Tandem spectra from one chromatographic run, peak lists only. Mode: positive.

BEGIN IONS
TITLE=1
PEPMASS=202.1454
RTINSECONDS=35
86.096 10
87.070 5
114.093 9
114.962 7
129.952 9
132.102 12
141.050 8
146.994 10
155.962 8
156.141 100
158.053 7
159.951 8
178.999 14
181.041 8
185.045 11
186.117 7
190.865 6
200.050 13
END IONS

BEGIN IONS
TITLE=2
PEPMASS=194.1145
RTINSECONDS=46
98.963 16
120.045 100
121.030 25
135.046 91
136.035 15
159.041 24
160.016 24
165.004 21
170.980 15
172.985 35
183.033 25
188.921 28
END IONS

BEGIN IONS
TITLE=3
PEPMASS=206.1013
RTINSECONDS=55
118.065 24
132.083 5
143.074 7
144.080 12
146.061 41
147.064 6
159.091 12
170.062 7
188.071 100
189.072 8
END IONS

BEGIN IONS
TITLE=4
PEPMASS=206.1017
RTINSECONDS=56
117.058 4
118.065 11
130.066 4
132.082 6
142.065 6
143.072 7
144.081 15
146.061 49
147.064 5
159.093 10
170.061 4
188.071 100
189.074 12
END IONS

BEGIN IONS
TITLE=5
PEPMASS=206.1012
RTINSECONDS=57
118.065 8
130.065 4
132.081 4
144.081 10
146.061 28
159.092 9
170.062 4
188.071 100
189.074 14
206.101 3
END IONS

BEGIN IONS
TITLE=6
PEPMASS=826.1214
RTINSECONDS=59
146.062 15
188.070 19
203.012 9
205.097 32
228.980 9
290.923 8
304.137 12
331.948 10
388.875 14
457.004 9
471.401 10
471.780 12
540.005 14
557.962 12
575.540 9
587.976 11
604.452 9
621.566 9
622.028 100
623.034 45
668.575 9
701.008 10
END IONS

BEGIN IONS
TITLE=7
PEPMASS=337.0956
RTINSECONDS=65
88.038 88
126.999 100
149.015 59
174.079 94
185.013 72
190.071 75
198.882 91
218.942 59
220.992 97
243.061 91
249.895 97
282.817 59
289.052 66
289.852 59
293.250 88
295.089 69
306.849 63
312.141 69
313.211 75
314.881 63
331.218 78
333.820 97
END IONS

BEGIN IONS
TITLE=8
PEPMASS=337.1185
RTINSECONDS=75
99.031 52
125.061 75
131.005 50
173.016 70
192.995 48
196.026 61
210.008 43
245.029 64
246.036 80
252.918 57
257.243 43
267.874 68
277.019 57
283.035 52
284.912 45
291.843 55
292.123 66
303.242 100
315.005 52
328.914 52
329.048 77
335.185 61
END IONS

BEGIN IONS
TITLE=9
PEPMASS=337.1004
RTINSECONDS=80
127.088 53
140.024 39
146.983 39
152.982 43
176.034 39
196.946 39
197.984 65
207.064 53
242.941 41
256.240 49
264.063 63
270.854 59
271.106 55
276.936 57
282.919 39
286.118 37
287.871 43
293.268 73
299.174 41
313.160 51
331.216 67
335.157 100
END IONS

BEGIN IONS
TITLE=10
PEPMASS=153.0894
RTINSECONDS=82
88.951 10
97.030 5
107.046 9
113.967 8
127.038 7
130.990 10
134.945 18
140.030 7
140.990 7
144.980 7
151.000 8
153.089 100
END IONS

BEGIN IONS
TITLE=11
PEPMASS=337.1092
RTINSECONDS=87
86.095 4
99.045 5
142.942 4
152.032 4
155.158 4
168.996 6
179.006 3
182.996 3
188.889 3
216.983 4
232.970 3
234.067 7
263.956 5
267.869 5
273.117 3
279.339 4
298.065 3
314.140 3
315.909 3
321.912 5
331.217 8
337.104 100
END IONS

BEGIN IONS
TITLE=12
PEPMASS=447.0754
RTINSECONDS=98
99.046 9
156.012 16
163.018 7
198.011 9
254.100 31
270.043 8
285.023 100
286.022 13
287.021 47
288.015 8
303.865 7
329.936 9
336.080 8
356.137 10
377.941 12
386.046 8
403.969 7
407.295 14
408.860 8
415.061 8
419.514 9
447.075 15
END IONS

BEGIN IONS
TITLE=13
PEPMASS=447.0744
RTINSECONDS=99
91.044 9
92.051 7
108.048 14
118.065 7
132.016 8
156.009 23
164.077 9
254.100 17
260.959 11
285.022 100
286.026 35
287.021 71
297.081 9
315.154 8
318.063 20
319.068 11
326.979 9
334.057 19
351.033 12
377.958 11
407.067 9
447.080 9
END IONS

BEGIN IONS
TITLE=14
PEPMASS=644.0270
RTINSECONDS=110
295.967 64
388.106 49
399.487 39
409.081 37
431.712 44
463.545 54
472.152 36
473.265 36
474.760 37
476.444 49
478.730 46
499.229 81
509.129 44
530.295 41
530.417 51
539.037 37
555.592 47
572.172 42
572.561 36
609.319 41
638.180 36
641.237 100
END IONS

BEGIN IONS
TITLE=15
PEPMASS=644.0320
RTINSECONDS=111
248.929 40
289.015 72
407.381 74
410.044 62
413.058 43
413.866 49
443.101 49
446.723 53
466.032 100
470.470 53
470.897 55
474.365 47
482.124 40
483.995 42
486.089 51
543.920 42
545.416 47
559.161 43
586.470 43
588.557 45
622.013 45
641.000 47
END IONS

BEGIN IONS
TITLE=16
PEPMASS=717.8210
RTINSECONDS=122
126.057 53
136.089 10
138.055 90
140.065 12
168.068 57
169.075 9
186.071 10
204.088 33
233.128 15
337.104 14
366.140 100
368.144 14
408.893 10
443.224 11
461.226 10
462.264 12
487.070 10
530.578 12
539.764 10
704.350 20
705.363 16
715.308 11
END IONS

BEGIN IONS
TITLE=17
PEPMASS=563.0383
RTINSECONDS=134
156.010 5
271.031 10
293.014 100
294.017 14
295.012 10
311.025 6
END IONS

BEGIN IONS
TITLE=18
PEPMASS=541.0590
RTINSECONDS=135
92.048 13
127.053 5
133.045 5
155.991 17
156.012 43
236.151 6
239.079 8
269.129 6
270.095 5
271.034 100
272.032 10
273.034 8
279.031 6
279.137 6
370.897 5
376.005 6
453.179 5
456.064 6
457.495 6
480.314 7
502.432 5
519.069 5
END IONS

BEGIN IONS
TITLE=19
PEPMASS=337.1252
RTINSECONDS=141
86.096 100
87.063 38
131.093 59
147.045 40
150.881 57
171.111 41
210.096 48
237.929 43
250.077 45
273.994 47
277.774 48
294.996 38
309.706 41
310.918 66
310.998 48
311.975 38
320.900 57
326.744 48
327.112 57
328.182 43
330.919 71
331.222 67
END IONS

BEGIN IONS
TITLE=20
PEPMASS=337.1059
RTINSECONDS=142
86.097 8
101.079 4
132.074 6
132.102 5
182.999 6
202.072 5
227.131 4
241.092 4
249.088 5
252.038 4
258.038 9
275.144 4
277.102 4
283.027 5
285.068 5
303.927 6
307.083 5
311.921 6
316.108 5
318.006 7
331.215 15
337.107 100
END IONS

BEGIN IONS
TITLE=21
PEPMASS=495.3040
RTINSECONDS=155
112.118 14
119.048 24
120.046 18
129.140 18
147.043 51
148.047 25
159.113 15
188.068 18
204.105 35
265.088 51
306.143 28
328.822 16
331.228 17
332.925 16
349.263 28
361.094 17
379.037 18
407.020 18
411.002 17
414.904 15
430.987 16
493.285 100
END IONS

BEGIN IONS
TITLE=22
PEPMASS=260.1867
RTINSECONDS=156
85.028 68
98.061 10
144.103 22
157.961 9
171.019 9
177.979 9
194.946 9
194.983 7
196.981 8
201.087 6
201.109 8
219.021 8
222.029 10
231.961 6
232.052 8
234.958 6
238.943 11
239.083 7
248.943 6
254.067 12
256.941 8
260.183 100
END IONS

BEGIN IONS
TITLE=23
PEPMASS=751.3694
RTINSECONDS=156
81.030 8
126.052 8
138.055 41
144.045 10
168.067 11
181.100 10
186.074 14
191.020 11
199.109 9
204.055 9
204.086 37
266.189 11
312.099 8
312.190 11
364.043 9
366.138 100
367.146 14
487.729 8
510.006 10
545.296 23
664.479 8
670.340 8
END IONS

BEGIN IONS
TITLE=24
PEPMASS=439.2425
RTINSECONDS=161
112.112 6
119.050 17
146.163 7
147.044 100
148.046 14
155.118 8
191.111 5
204.104 81
205.109 10
206.110 7
221.133 15
257.134 5
274.190 9
275.142 4
275.175 30
292.201 84
293.200 11
415.162 4
416.964 4
421.208 6
422.216 5
439.242 59
END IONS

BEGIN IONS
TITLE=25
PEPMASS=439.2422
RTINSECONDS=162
119.049 15
129.140 4
146.166 3
147.045 95
148.048 11
201.123 4
204.103 76
205.104 8
221.130 8
222.136 3
274.191 11
275.179 18
276.177 6
292.203 100
293.209 23
294.213 4
389.915 3
421.207 4
439.244 42
END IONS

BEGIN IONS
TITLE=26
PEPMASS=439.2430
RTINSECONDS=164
119.048 7
147.012 4
147.044 84
148.050 8
172.150 3
201.054 11
203.121 6
204.054 3
204.102 48
205.105 9
210.118 3
221.129 8
274.193 9
275.177 20
276.184 4
292.164 6
292.203 100
293.208 20
323.093 8
421.219 5
422.168 5
439.243 36
END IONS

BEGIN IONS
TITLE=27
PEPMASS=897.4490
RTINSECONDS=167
140.073 7
274.076 6
276.214 7
460.151 8
460.221 100
461.223 55
488.400 9
492.805 6
512.905 7
519.117 7
519.376 8
533.279 14
540.605 7
593.255 6
693.050 6
704.238 6
750.258 9
758.342 10
775.334 6
785.081 8
800.683 6
853.405 6
END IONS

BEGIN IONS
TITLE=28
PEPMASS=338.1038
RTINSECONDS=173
83.022 13
83.085 13
123.079 17
132.050 14
139.035 15
177.079 14
189.014 13
225.016 14
228.997 13
261.044 17
269.138 15
269.223 26
270.907 14
278.841 14
295.034 26
301.113 22
301.925 14
308.115 15
310.913 37
329.125 15
336.226 17
338.104 100
END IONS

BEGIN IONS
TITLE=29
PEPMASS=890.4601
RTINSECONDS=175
131.075 6
138.054 6
165.103 8
176.113 5
199.108 11
208.110 6
227.104 24
276.139 24
340.194 8
434.193 8
454.167 5
457.265 16
547.891 7
594.412 5
651.163 6
689.655 6
729.125 7
743.528 6
743.583 7
756.799 6
773.378 5
890.465 100
END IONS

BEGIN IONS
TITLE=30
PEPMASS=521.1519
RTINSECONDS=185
145.026 28
149.057 9
177.056 100
178.063 15
244.051 7
254.987 9
255.113 15
256.123 8
265.150 11
315.859 11
337.103 13
339.904 8
345.115 33
347.165 14
359.325 9
371.096 9
394.446 7
398.489 11
443.939 8
465.223 8
478.931 8
500.218 11
END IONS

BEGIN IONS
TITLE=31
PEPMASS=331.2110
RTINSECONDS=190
87.024 6
95.017 6
115.956 6
116.999 8
149.061 11
158.927 6
160.994 6
163.035 6
170.901 7
190.950 7
193.053 7
194.983 6
212.922 5
225.010 5
244.949 5
249.042 7
255.111 6
283.113 17
296.910 6
301.107 5
329.210 5
331.212 100
END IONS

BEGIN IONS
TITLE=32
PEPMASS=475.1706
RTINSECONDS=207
212.130 5
225.101 4
239.120 9
240.126 8
271.147 6
299.139 100
300.144 23
475.172 59
END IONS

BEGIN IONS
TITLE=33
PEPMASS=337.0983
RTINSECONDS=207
106.047 8
110.072 10
111.083 6
120.082 7
149.024 9
183.019 7
212.013 7
222.876 6
223.023 11
240.128 9
250.873 7
277.928 6
289.968 8
300.080 10
308.857 6
310.006 7
331.123 9
331.198 7
332.102 9
334.038 6
335.130 7
337.102 100
END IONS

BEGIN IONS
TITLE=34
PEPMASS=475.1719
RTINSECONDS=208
136.066 4
152.991 3
166.071 5
197.068 6
207.062 8
211.117 3
212.129 7
221.089 3
225.104 6
225.147 4
240.124 8
255.113 5
257.124 5
299.140 100
300.149 15
319.098 4
335.094 3
373.691 4
396.769 4
399.035 3
451.736 4
475.171 28
END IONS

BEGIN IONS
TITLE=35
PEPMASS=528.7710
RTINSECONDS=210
114.093 5
117.998 6
131.087 7
234.937 6
329.114 7
334.099 6
355.100 12
370.071 6
396.107 5
398.109 7
432.163 6
457.208 6
458.214 6
466.480 6
478.274 11
492.012 9
496.281 6
500.885 6
507.133 5
515.009 6
519.755 6
528.770 100
END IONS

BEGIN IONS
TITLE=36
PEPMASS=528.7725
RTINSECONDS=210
120.077 5
127.041 8
186.056 5
199.145 6
203.105 5
290.856 5
328.152 5
330.874 5
379.895 7
421.807 7
429.848 8
431.216 5
435.502 6
450.182 5
457.209 10
463.132 6
463.258 5
467.247 6
478.243 5
503.461 6
519.274 6
528.774 100
END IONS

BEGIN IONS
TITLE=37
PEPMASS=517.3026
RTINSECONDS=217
99.986 9
126.022 41
126.051 12
147.116 9
173.139 14
213.167 13
222.090 14
237.165 10
252.192 11
253.196 10
255.210 9
319.239 13
337.250 18
355.263 26
462.268 48
463.281 14
480.278 100
481.288 46
482.279 10
483.283 10
498.292 38
499.301 11
END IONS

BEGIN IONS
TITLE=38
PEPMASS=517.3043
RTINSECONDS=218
126.024 38
133.101 5
159.117 7
160.122 4
161.135 5
173.136 4
175.145 4
208.071 4
227.140 5
229.158 5
259.180 4
337.254 21
355.263 12
462.269 31
463.269 6
464.279 6
480.279 100
481.279 30
482.279 9
498.288 15
499.301 5
500.279 5
END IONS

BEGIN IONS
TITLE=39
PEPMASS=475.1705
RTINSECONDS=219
89.066 5
196.100 10
210.078 7
212.137 6
213.127 7
225.098 6
227.112 5
239.120 11
255.127 6
264.928 6
284.120 7
299.139 100
300.145 16
300.881 5
301.166 7
330.758 5
384.447 6
444.149 5
465.922 5
468.257 5
472.512 7
475.174 60
END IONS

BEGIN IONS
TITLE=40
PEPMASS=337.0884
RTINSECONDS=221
98.978 77
117.921 68
154.943 100
160.007 84
178.058 90
189.035 87
199.089 71
228.919 61
231.921 77
238.282 87
263.971 71
266.152 81
267.041 58
269.070 97
270.242 71
277.140 81
278.106 68
295.259 74
312.902 77
314.883 81
332.104 87
334.388 71
END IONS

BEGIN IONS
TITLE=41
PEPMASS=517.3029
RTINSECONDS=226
126.022 24
183.114 4
185.135 6
199.148 13
208.066 17
209.131 6
211.151 5
213.167 7
225.162 4
227.144 11
227.187 4
243.172 6
319.244 7
320.252 5
337.254 36
462.267 100
463.270 37
464.263 5
480.276 33
481.279 9
482.280 5
498.284 12
END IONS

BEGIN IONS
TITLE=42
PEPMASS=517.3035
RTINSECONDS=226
126.022 19
145.104 4
159.116 4
173.134 5
185.133 6
197.135 4
199.148 5
208.065 9
209.135 5
213.166 4
227.145 11
227.181 5
319.244 8
320.247 5
337.254 25
338.253 9
462.269 100
463.272 24
464.270 10
480.279 40
481.279 10
498.293 12
END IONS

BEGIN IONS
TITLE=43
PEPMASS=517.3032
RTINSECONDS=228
126.022 19
145.103 5
159.118 7
185.134 5
199.150 7
208.066 9
209.135 7
211.149 4
213.164 6
225.163 5
227.146 13
227.180 4
295.243 4
319.242 11
337.253 28
338.257 5
462.268 100
463.271 31
464.272 9
480.280 30
481.281 8
498.288 13
END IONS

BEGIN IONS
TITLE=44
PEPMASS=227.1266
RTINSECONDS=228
163.008 6
181.957 8
186.954 7
213.930 8
227.125 100
END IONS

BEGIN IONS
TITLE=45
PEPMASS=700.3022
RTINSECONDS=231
177.055 8
264.192 5
297.110 5
344.160 6
346.068 5
471.061 6
473.063 5
502.231 26
503.246 6
520.229 14
521.249 12
522.244 7
538.257 46
539.256 17
540.260 6
544.265 5
590.617 5
638.364 5
640.945 6
642.020 6
644.027 6
700.301 100
END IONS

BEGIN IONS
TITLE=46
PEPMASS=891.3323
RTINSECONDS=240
172.124 9
191.064 9
215.135 14
257.143 12
279.112 12
297.132 26
298.127 11
299.143 13
323.078 9
435.196 13
484.270 9
565.255 9
583.257 100
584.266 43
608.718 8
668.705 8
710.818 9
715.313 15
759.274 18
839.163 11
851.726 11
891.339 41
END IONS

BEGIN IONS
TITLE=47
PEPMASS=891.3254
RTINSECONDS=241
215.146 13
297.125 50
414.321 9
425.196 8
441.119 9
489.196 10
515.191 8
523.211 8
569.569 8
583.150 8
583.257 100
584.262 41
585.258 19
693.382 10
715.310 12
725.139 8
728.761 8
741.213 7
759.279 11
820.454 12
879.951 10
891.338 21
END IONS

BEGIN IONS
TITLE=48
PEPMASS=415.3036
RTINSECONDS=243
85.065 43
107.070 46
119.086 100
149.123 42
157.108 52
163.113 55
171.126 61
176.149 48
177.129 51
187.144 43
189.166 74
215.179 78
220.069 45
227.179 91
237.024 43
238.098 59
238.146 67
254.200 49
257.196 46
267.217 59
369.076 52
396.295 49
END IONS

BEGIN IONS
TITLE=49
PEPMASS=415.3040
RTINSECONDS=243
109.102 49
119.084 60
129.076 44
143.088 58
149.134 56
158.079 44
170.998 52
171.118 59
177.128 78
187.155 44
201.169 51
211.148 52
214.168 58
228.186 52
239.178 68
304.176 49
305.049 44
311.198 51
321.263 47
322.264 74
339.270 100
393.136 62
END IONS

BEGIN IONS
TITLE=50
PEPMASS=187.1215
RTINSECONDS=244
96.088 8
114.972 5
126.974 6
157.013 12
163.004 8
163.091 5
181.951 7
187.122 100
END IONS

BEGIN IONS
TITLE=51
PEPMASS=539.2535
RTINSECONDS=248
122.029 6
172.124 5
235.166 4
299.146 4
356.087 4
358.091 5
372.937 4
438.819 5
463.006 4
467.486 4
502.232 43
503.236 10
505.241 7
520.166 10
520.243 57
521.253 19
521.759 4
521.795 5
522.251 10
525.087 4
526.264 5
539.252 100
END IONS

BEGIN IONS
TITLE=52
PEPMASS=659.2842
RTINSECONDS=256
129.103 7
145.029 16
146.031 7
177.055 100
178.059 13
192.066 7
225.083 6
230.137 7
291.139 14
292.131 8
307.257 7
322.977 7
323.098 15
375.093 8
532.332 7
571.266 13
571.762 6
574.112 7
639.661 7
640.264 7
656.693 7
659.282 14
END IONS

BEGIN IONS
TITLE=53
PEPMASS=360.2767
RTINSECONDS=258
83.086 8
85.028 25
157.051 6
163.075 8
190.955 8
195.983 8
197.074 6
200.001 6
203.137 8
273.125 9
293.138 6
299.062 6
315.084 8
316.937 8
317.181 8
323.104 7
325.979 9
328.915 7
337.203 6
344.373 7
345.110 6
360.273 100
END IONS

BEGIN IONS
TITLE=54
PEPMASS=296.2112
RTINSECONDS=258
99.060 4
99.079 3
119.091 5
145.069 2
147.092 13
148.096 6
149.024 4
150.122 4
175.126 2
177.056 3
181.123 3
189.009 3
209.097 2
213.110 3
232.975 4
240.904 3
250.944 4
252.151 23
253.164 5
266.173 5
281.922 3
296.213 100
END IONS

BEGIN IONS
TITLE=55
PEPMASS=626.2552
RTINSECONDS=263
125.992 8
145.029 7
147.044 20
177.055 18
197.131 6
229.921 8
243.931 6
244.925 7
246.919 6
269.934 7
287.949 7
291.143 8
323.955 7
414.987 7
432.319 10
477.994 8
538.776 8
541.010 12
622.032 8
622.947 7
623.034 100
624.042 21
END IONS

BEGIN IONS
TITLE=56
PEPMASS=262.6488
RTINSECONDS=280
81.070 92
95.087 51
121.104 49
129.138 55
144.091 100
145.101 82
150.051 53
151.147 53
163.155 57
168.017 88
177.003 51
178.060 51
197.021 45
198.115 43
199.154 49
204.073 75
206.042 43
207.017 53
219.071 53
233.140 73
245.071 49
254.070 78
END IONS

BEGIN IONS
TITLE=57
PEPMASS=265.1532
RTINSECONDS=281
93.070 23
107.086 15
113.985 15
119.085 17
150.007 26
161.128 13
163.062 25
163.140 16
168.017 48
201.168 21
207.760 20
213.096 17
217.199 22
218.126 16
229.096 14
229.198 14
231.137 14
242.137 39
248.042 14
254.149 100
262.228 24
263.158 34
END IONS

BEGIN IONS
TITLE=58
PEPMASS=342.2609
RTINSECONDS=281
83.090 5
85.027 44
97.068 5
163.082 5
163.151 15
191.068 5
199.985 4
212.964 4
231.099 4
237.134 4
240.948 4
241.226 4
270.868 4
283.189 7
290.271 5
293.068 5
293.211 5
297.698 5
306.116 4
328.183 17
335.349 9
342.264 100
END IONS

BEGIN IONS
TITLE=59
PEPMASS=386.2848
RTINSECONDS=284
81.070 37
83.085 10
85.027 48
95.085 100
97.099 12
109.100 63
123.116 23
144.103 20
145.041 15
146.108 10
165.161 48
166.173 16
183.175 72
257.202 13
290.118 17
327.179 13
327.219 20
345.166 12
351.912 10
369.883 13
377.157 12
384.283 14
END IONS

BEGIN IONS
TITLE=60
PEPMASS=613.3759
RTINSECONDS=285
177.164 8
189.165 9
255.207 8
257.225 13
310.880 7
366.332 11
370.933 8
380.674 8
383.334 100
384.334 26
386.022 7
399.310 12
401.346 49
402.352 19
417.338 11
419.360 15
420.364 12
520.927 9
557.500 7
559.352 14
577.377 28
584.273 7
END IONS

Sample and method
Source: Homo sapiens
Mass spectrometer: impact
Material: feces
Method: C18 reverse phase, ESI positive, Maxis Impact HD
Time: day 12
Extract: ethanol-water (9:1)
Clinical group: healthy
Study: Malawi Legume Study
